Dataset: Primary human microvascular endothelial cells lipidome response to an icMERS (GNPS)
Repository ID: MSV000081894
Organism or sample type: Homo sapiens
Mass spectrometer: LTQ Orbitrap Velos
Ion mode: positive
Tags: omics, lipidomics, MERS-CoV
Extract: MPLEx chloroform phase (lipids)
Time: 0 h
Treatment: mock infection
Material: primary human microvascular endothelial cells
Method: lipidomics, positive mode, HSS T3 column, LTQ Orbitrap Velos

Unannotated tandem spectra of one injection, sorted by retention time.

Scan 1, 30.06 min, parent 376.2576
Product m/z|Abund
98.9870|5
109.1201|5
111.1341|4
113.1116|11
123.1244|6
151.1689|8
157.1043|7
165.1379|8
209.1267|4
222.1626|6
233.1763|5
236.2967|6
250.0889|18
263.3134|5
264.3087|10
265.1329|4
293.1901|41
294.2292|6
299.2836|4
302.2090|16
303.2539|4
313.2103|5
321.2918|56
330.3078|3
341.2668|9
358.3435|100
359.2291|47
360.3527|4

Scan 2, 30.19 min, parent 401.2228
Product m/z|Abund
95.0851|1
109.1009|1
149.0588|1
149.1320|1
163.1487|1
175.1115|1
289.0986|1
311.2936|7
312.2973|2
345.1608|25
365.3198|3
383.3297|5
401.2230|100

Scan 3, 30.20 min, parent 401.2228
Product m/z|Abund
149.1086|4
163.2130|2
175.0916|3
191.2456|2
203.1481|2
205.2065|3
229.1581|2
231.2459|2
233.2277|3
243.2439|3
247.1861|3
257.1978|4
271.1546|4
275.2038|5
289.1783|4
300.3434|3
311.2931|27
312.3805|8
327.2789|3
339.4153|2
342.3437|2
345.1338|100
346.1998|5
355.3430|6
365.3106|25
382.3442|6
383.3148|61
384.2149|6

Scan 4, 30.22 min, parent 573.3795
Product m/z|Abund
205.2277|2
286.3299|28
287.3603|36
307.2629|2
409.2708|3
419.4323|2
459.5274|2
461.4185|16
473.4267|2
485.5900|5
513.4590|3
515.4501|13
516.4193|3
517.4216|15
527.6968|3
537.5797|6
538.3944|3
554.8129|16
555.4810|100
556.4976|11
557.5411|3
558.5385|2
564.4172|8

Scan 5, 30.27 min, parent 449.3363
Product m/z|Abund
109.1428|3
123.0997|9
137.1778|3
149.1364|3
151.1469|3
163.1930|3
165.1149|4
193.1914|2
291.2625|3
293.3114|2
305.1548|3
307.2343|3
321.2762|2
323.2560|2
327.2522|2
347.3603|2
349.4028|2
375.3672|2
379.3320|2
389.4333|11
391.3346|12
393.2531|12
403.4068|6
407.4484|4
413.4372|14
421.4846|3
431.3753|100
432.3706|5

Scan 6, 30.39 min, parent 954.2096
Product m/z|Abund
339.9864|12
552.1674|3
580.1925|100
598.1722|35
937.0996|7

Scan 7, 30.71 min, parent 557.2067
Product m/z|Abund
183.1527|11
340.0359|10
427.3404|3
497.4120|2
499.4024|4
500.4338|6
501.3603|14
521.5963|2
538.5255|8
539.9470|100
549.1149|3

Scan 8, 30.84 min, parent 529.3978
Product m/z|Abund
211.0520|8
267.1141|20
361.1561|10
417.2180|100
473.2806|95

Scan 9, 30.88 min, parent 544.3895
Product m/z|Abund
151.1810|2
227.1320|3
299.1518|4
327.2134|3
337.2493|4
355.2091|4
371.2961|2
372.3926|3
431.3814|15
432.2888|5
439.5050|12
442.4040|4
453.4301|2
457.4171|11
458.7053|2
481.4906|9
486.4083|8
487.4179|21
488.3125|100
489.4230|6
499.4789|5
501.3000|3
508.6827|6
509.5537|9
514.4828|3
525.6166|7
526.4904|64
527.3723|30

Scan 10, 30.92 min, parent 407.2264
Product m/z|Abund
97.1143|3
109.0745|5
111.1454|5
123.0737|10
137.1408|6
151.1738|6
165.0514|6
179.1175|4
182.9473|36
193.1591|4
207.1190|3
221.1706|3
265.2878|3
277.2381|3
291.3186|3
295.0441|92
305.3011|3
319.3656|3
323.4019|3
333.3852|4
347.3845|4
349.3000|11
351.2717|18
361.4343|4
365.4503|3
371.3906|16
379.2699|3
389.3967|100

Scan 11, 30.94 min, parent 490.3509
Product m/z|Abund
123.1177|4
135.0799|3
137.0970|2
149.0576|2
191.1068|3
192.1476|3
205.1575|4
206.1611|6
216.1442|3
233.1529|9
234.1564|11
235.1597|8
251.1644|10
252.1673|15
253.1695|10
273.1132|3
283.2621|3
287.1641|7
305.1718|4
309.2789|4
321.1248|4
322.1296|7
377.1867|35
378.1902|100
433.2489|10
434.2528|64
455.3484|2
473.3594|3

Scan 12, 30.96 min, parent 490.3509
Product m/z|Abund
273.1445|2
329.0967|3
378.2498|5
433.3242|10
434.3054|69
455.1965|4
471.8791|3
472.7301|18
473.3820|100
